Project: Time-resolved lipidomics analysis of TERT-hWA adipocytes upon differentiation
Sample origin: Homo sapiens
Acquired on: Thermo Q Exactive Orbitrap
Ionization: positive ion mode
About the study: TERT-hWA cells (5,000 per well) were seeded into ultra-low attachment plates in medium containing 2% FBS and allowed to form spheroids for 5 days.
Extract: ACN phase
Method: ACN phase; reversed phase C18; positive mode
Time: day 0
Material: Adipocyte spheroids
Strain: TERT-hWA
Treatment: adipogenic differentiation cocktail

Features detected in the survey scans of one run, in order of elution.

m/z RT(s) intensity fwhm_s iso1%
330.1704 11 1.2e4 21 -
686.8195 11 1.1e4 29 -
588.7589 14 1.4e4 32 -
276.2326 17 1.3e4 27 -
365.3460 25 1.2e4 30 -
438.7943 27 1.3e4 22 -
306.2283 27 1.2e4 22 -
421.3178 30 1.2e4 30 -
254.1966 36 1.3e4 11 -
518.8126 36 1.3e4 11 -
270.2067 38 1.2e4 22 -
402.2338 46 1.4e5 11 -
258.1104 49 1.3e5 13 -
291.1569 52 1.6e5 14 -
383.2043 52 1.6e5 24 -
307.1518 52 1.6e5 8 -
271.1154 52 1.4e5 16 -
342.2125 52 1.4e5 8 -
317.1147 52 1.4e5 22 -
275.1261 52 1.4e5 16 -
293.1361 52 1.3e5 11 -
268.1756 52 1.2e5 16 -
300.1823 52 1.1e5 13 -
311.1467 52 9.1e4 21 -
313.1624 52 8.8e4 11 -
265.1050 52 7.9e4 11 -
260.1495 52 7.5e4 19 -
305.2455 52 5.6e4 49 -
251.1624 54 1.6e5 16 -
297.1676 54 1.5e5 14 -
294.1549 54 1.5e5 13 -
292.2120 54 1.4e5 16 -
284.9614 54 1.3e5 16 -
337.1987 54 1.3e5 11 -
296.2434 54 1.2e5 16 -
286.9584 54 1.2e5 16 -
282.2045 54 1.2e5 8 -
335.1833 54 9.6e4 13 -
295.1884 54 9.0e4 19 -
323.1823 54 8.7e4 11 -
286.2015 54 7.6e4 30 -
365.3011 54 7.5e4 19 -
288.2174 54 7.5e4 30 -
261.1459 54 5.8e4 11 -
367.2095 54 5.3e4 13 -
365.1937 54 4.7e4 11 -
312.2172 54 4.7e4 35 -
277.0843 57 1.6e5 16 -
309.1465 57 1.5e5 11 -
284.1859 57 1.1e5 13 -
351.2146 57 1.0e5 13 -
287.1634 57 8.0e4 14 -
304.2121 57 5.0e4 30 -
263.1620 60 1.3e5 13 -
275.1623 60 1.3e5 16 -
270.2065 60 1.0e5 14 -
265.1786 60 7.8e4 19 -
320.1890 60 6.2e4 24 -
344.2432 60 5.2e4 27 -
333.2043 60 4.7e4 24 -
349.1990 60 4.6e4 19 -
272.2223 62 1.6e5 27 -
253.1800 62 1.4e5 24 -
309.2044 62 1.2e5 41 -
281.2111 62 8.4e4 24 -
321.2044 62 8.2e4 16 -
345.2034 62 8.0e4 16 -
256.1909 62 6.5e4 19 -
302.2328 62 6.4e4 30 -
335.2203 62 6.4e4 32 -
328.2120 62 5.9e4 16 -
327.1930 62 3.6e4 22 -
286.2379 65 1.5e5 38 -
255.1956 65 1.3e5 19 -
322.2587 65 1.0e5 19 -
328.2483 65 9.3e4 32 -
316.2485 65 8.4e4 38 -
283.1904 65 8.0e4 30 -
377.2092 65 7.8e4 16 -
284.2221 65 7.5e4 19 -
289.1790 65 7.4e4 27 -
311.2210 65 5.9e4 35 -
297.2052 65 5.6e4 24 -
285.2057 65 4.9e4 22 -
315.1571 65 4.4e4 14 -
386.2539 65 3.8e4 32 -
311.1847 68 1.6e5 14 -
502.2805 68 1.2e5 11 -
340.7936 68 9.3e4 38 -
334.2378 68 6.8e4 25 -
514.6698 68 6.3e4 16 -
326.2325 68 6.0e4 27 -
291.1940 68 5.7e4 27 -
354.2641 68 5.6e4 35 -
310.2375 68 4.3e4 49 -
298.2015 68 4.3e4 19 -
456.7117 70 9.5e4 19 -
338.7966 70 9.3e4 32 -
398.7523 70 8.3e4 24 -
296.2222 70 7.6e4 16 -
303.1947 70 6.8e4 22 -
400.2699 70 3.8e4 30 -
279.1953 73 1.6e5 19 -
298.2378 73 1.3e5 27 -
314.2326 73 1.1e5 30 -
326.2690 73 9.5e4 14 -
334.2952 73 9.2e4 16 -
342.2275 73 8.3e4 19 -
340.2485 73 7.8e4 35 -
269.1747 73 6.9e4 30 -
263.2008 73 5.9e4 22 -
376.2697 73 4.5e4 24 -
319.1880 73 4.0e4 14 -
360.2746 73 3.4e4 49 -
475.2920 76 1.5e5 14 -
280.8380 76 1.3e5 51 -
342.2638 76 1.0e5 35 -
282.8350 76 9.0e4 59 -
270.2430 76 8.3e4 16 -
329.2089 76 7.8e4 22 -
295.2267 76 6.9e4 51 -
344.2798 76 6.2e4 70 -
332.2433 76 5.8e4 30 -
408.7812 76 4.9e4 40 -
302.2692 76 4.6e4 30 -
271.2270 76 3.6e4 88 -
315.3009 76 2.8e4 13 -
365.2779 79 1.6e5 11 -
285.1851 79 1.4e5 22 -
294.2410 79 9.7e4 16 -
307.1884 79 9.7e4 11 -
283.2268 79 7.5e4 43 -
358.2603 79 5.7e4 27 -
257.2114 79 5.5e4 22 -
330.2429 79 5.5e4 14 -
254.2482 79 5.2e4 24 -
317.3165 79 4.4e4 16 -
370.2955 79 4.3e4 22 -
275.2007 79 3.5e4 40 -
315.2725 79 3.3e4 43 -
325.2000 81 9.2e4 22 -
328.2849 81 8.2e4 30 -
370.2590 81 7.9e4 30 -
565.3543 81 7.7e4 11 -
330.2640 81 7.4e4 56 -
350.2690 81 6.6e4 30 -
305.2106 81 6.2e4 32 -
345.2403 81 4.7e4 16 -
402.3219 81 3.1e4 22 -
337.2355 84 1.1e5 19 -
376.3062 84 1.0e5 11 -
323.2208 84 9.6e4 14 -
543.3412 84 8.2e4 8 -
356.2433 84 8.1e4 32 -
307.2266 84 7.8e4 30 -
368.2800 84 7.8e4 19 -
289.2163 84 7.3e4 48 -
521.3277 84 7.1e4 11 -
348.8255 84 6.5e4 374 -
343.1324 84 5.9e4 16 -
358.2954 84 5.1e4 70 -
317.2106 84 4.0e4 24 -
331.2249 84 2.4e4 32 -
293.2099 87 1.1e5 27 -
348.2744 87 9.0e4 14 -
287.2007 87 8.9e4 38 -
332.2589 87 8.1e4 11 -
316.2849 87 7.9e4 32 -
320.2434 87 7.3e4 14 -
499.3149 87 7.1e4 8 -
280.2486 87 6.4e4 11 -
346.2956 87 5.6e4 43 -
398.2905 87 3.8e4 13 -
271.2058 87 2.5e4 35 -
278.8936 90 6.9e4 131 -
266.2118 90 6.3e4 13 -
364.2846 90 6.1e4 27 -
336.2532 90 3.1e4 32 -
390.3218 90 2.8e4 16 -
424.7665 90 2.8e4 35 -
384.2751 92 1.4e5 22 -
339.2169 92 1.4e5 11 -
277.1801 92 1.3e5 11 -
271.1155 92 6.5e4 14 -
346.8805 92 4.6e4 203 -
253.1436 92 2.9e4 11 -
307.1885 95 1.2e5 11 -
337.2007 95 4.0e4 19 -
386.2908 95 3.2e4 32 -
310.2744 98 1.4e5 8 -
378.3215 98 8.6e4 16 -
286.2744 98 7.7e4 29 -
413.2320 98 4.8e4 11 -
251.2008 100 9.1e4 43 -
415.1065 100 7.3e4 13 -
350.8223 100 4.6e4 259 -
493.1227 100 4.4e4 11 -
398.1743 100 4.0e4 11 -
322.2587 100 3.8e4 13 -
488.7987 100 3.7e4 48 -
